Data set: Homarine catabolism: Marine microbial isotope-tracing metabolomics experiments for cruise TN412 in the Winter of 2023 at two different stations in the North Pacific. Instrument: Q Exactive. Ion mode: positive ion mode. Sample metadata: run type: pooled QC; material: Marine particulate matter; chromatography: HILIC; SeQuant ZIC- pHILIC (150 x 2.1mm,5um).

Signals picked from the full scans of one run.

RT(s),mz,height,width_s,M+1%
1041,202.918,3.5e4,28,-
1041,85.077,2.6e4,28,-
1041,144.934,2.3e4,10,-
1042,262.888,1.6e5,4,-
1042,284.870,9.4e4,4,-
1042,306.852,6.9e4,4,-
1042,382.837,5.1e4,8,-
1045,77.039,4.5e4,31,-
1046,95.050,1.9e5,52,-
1046,120.024,1.8e5,50,-
1046,202.922,9.9e4,150,-
1046,341.104,5.0e4,187,-
1046,186.944,4.3e4,145,-
1046,105.074,3.0e4,130,-
1047,88.051,3.3e4,34,-
1047,242.910,2.9e4,34,-
1048,168.946,2.3e5,4,-
1048,75.056,1.9e5,134,-
1048,270.885,1.9e5,4,-
1048,274.910,1.5e5,4,-
1048,87.092,1.4e5,4,-
1048,310.877,1.3e5,4,-
1048,64.017,6.9e4,23,-
1048,111.092,6.0e4,34,-
1048,101.071,5.3e4,6,-
1048,114.067,5.0e4,4,-
1048,412.816,4.3e4,9,-
1048,97.077,4.1e4,16,-
1048,296.918,4.0e4,6,-
1048,103.087,3.9e4,11,-
1048,87.056,3.3e4,13,-
1048,76.076,3.3e4,12,-
1048,126.066,3.0e4,6,-
1048,102.067,2.9e4,6,-
1048,141.114,2.5e4,13,-
1048,166.916,2.3e4,21,-
1049,268.893,4.8e4,80,-
1054,297.049,3.8e4,124,-
1057,129.077,3.9e4,349,-
1057,142.005,2.6e4,7,-
